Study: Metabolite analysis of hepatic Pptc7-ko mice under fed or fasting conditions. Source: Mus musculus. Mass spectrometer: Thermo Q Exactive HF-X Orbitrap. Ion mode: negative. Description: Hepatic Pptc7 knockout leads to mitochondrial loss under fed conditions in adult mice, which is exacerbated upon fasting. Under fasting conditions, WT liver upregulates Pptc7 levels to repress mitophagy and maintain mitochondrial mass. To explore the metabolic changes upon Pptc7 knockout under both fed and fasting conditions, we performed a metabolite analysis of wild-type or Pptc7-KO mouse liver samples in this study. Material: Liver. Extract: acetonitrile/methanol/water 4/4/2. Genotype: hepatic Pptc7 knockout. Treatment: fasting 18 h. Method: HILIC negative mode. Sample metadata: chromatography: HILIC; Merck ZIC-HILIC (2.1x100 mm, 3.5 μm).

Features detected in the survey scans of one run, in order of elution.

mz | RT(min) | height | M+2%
91.029 | 7.55 | 1.2e6 | -
99.008 | 7.55 | 1.0e6 | -
243.062 | 7.57 | 3.2e6 | -
142.050 | 7.58 | 2.6e6 | -
143.020 | 7.58 | 1.2e6 | -
102.984 | 7.61 | 1.1e6 | -
103.106 | 7.62 | 4.5e6 | -
103.095 | 7.62 | 1.1e6 | -
146.908 | 7.63 | 6.8e5 | -
219.978 | 7.64 | 1.5e6 | -
146.850 | 7.64 | 1.2e6 | -
415.107 | 7.64 | 1.1e6 | -
199.170 | 7.64 | 9.2e5 | -
147.079 | 7.64 | 8.4e5 | -
267.046 | 7.65 | 2.1e6 | -
160.998 | 7.65 | 7.7e5 | -
295.067 | 7.65 | 5.9e5 | -
393.076 | 7.65 | 5.8e5 | -
239.015 | 7.65 | 5.5e5 | -
73.028 | 7.66 | 3.2e6 | -
311.073 | 7.66 | 2.1e6 | -
387.059 | 7.66 | 1.4e6 | -
264.005 | 7.66 | 1.3e6 | -
277.057 | 7.66 | 1.1e6 | -
174.992 | 7.66 | 5.7e5 | -
261.029 | 7.67 | 5.0e6 | -
305.056 | 7.67 | 2.9e6 | -
207.087 | 7.67 | 2.6e6 | -
289.078 | 7.67 | 2.0e6 | 15
245.052 | 7.67 | 1.8e6 | 15
199.028 | 7.67 | 1.8e6 | -
201.017 | 7.67 | 1.7e6 | -
245.043 | 7.67 | 1.6e6 | -
333.104 | 7.67 | 1.4e6 | -
355.099 | 7.67 | 1.4e6 | -
349.082 | 7.67 | 1.2e6 | -
431.085 | 7.67 | 1.2e6 | -
343.032 | 7.67 | 1.0e6 | -
103.296 | 7.67 | 8.6e5 | -
103.350 | 7.67 | 8.5e5 | -
82.029 | 7.67 | 7.8e5 | -
102.728 | 7.67 | 5.5e5 | -
371.081 | 7.68 | 8.1e5 | 15
283.083 | 7.68 | 6.1e5 | -
128.034 | 7.70 | 1.4e6 | -
294.083 | 7.70 | 5.9e5 | -
103.019 | 7.71 | 3.8e6 | -
102.984 | 7.71 | 9.4e5 | -
277.005 | 7.71 | 8.1e5 | -
349.049 | 7.71 | 6.3e5 | -
140.908 | 7.72 | 1.7e6 | -
303.233 | 7.72 | 1.5e6 | -
98.948 | 7.72 | 9.2e5 | -
181.050 | 7.74 | 2.9e6 | -
155.873 | 7.74 | 5.9e5 | -
301.217 | 7.74 | 5.8e5 | -
215.053 | 7.75 | 2.7e6 | -
227.129 | 7.75 | 9.8e5 | -
242.078 | 7.76 | 2.3e6 | -
484.365 | 7.76 | 2.3e6 | -
102.019 | 7.76 | 1.0e6 | -
164.057 | 7.76 | 6.0e5 | -
99.008 | 7.77 | 2.0e6 | -
285.094 | 7.77 | 1.5e6 | -
482.349 | 7.77 | 2.4e6 | -
277.217 | 7.77 | 1.3e6 | -
204.012 | 7.77 | 9.7e5 | -
329.017 | 7.77 | 6.0e5 | -
263.041 | 7.78 | 4.1e6 | -
231.036 | 7.78 | 1.9e6 | -
87.008 | 7.78 | 1.8e6 | -
283.078 | 7.78 | 9.3e5 | -
524.279 | 7.79 | 2.4e6 | -
111.019 | 7.79 | 9.4e5 | -
281.051 | 7.80 | 4.1e6 | -
253.031 | 7.80 | 3.5e6 | -
247.014 | 7.80 | 3.5e6 | -
458.349 | 7.80 | 2.2e6 | -
262.990 | 7.80 | 1.9e6 | -
500.279 | 7.80 | 1.7e6 | -
280.068 | 7.80 | 1.6e6 | -
277.024 | 7.80 | 1.4e6 | -
255.019 | 7.80 | 1.0e6 | -
89.229 | 7.80 | 1.0e6 | -
271.155 | 7.80 | 9.7e5 | -
249.186 | 7.80 | 9.3e5 | -
456.333 | 7.80 | 8.5e5 | -
217.011 | 7.80 | 6.3e5 | -
155.009 | 7.80 | 5.4e5 | -
187.041 | 7.81 | 3.5e6 | -
243.968 | 7.81 | 3.2e6 | -
248.973 | 7.81 | 1.7e6 | -
179.056 | 7.81 | 1.7e6 | -
261.047 | 7.81 | 1.7e6 | -
185.012 | 7.81 | 1.5e6 | -
291.057 | 7.81 | 1.4e6 | 20
187.001 | 7.81 | 1.0e6 | -
307.035 | 7.81 | 9.8e5 | -
205.963 | 7.81 | 8.8e5 | -
298.990 | 7.81 | 7.4e5 | -
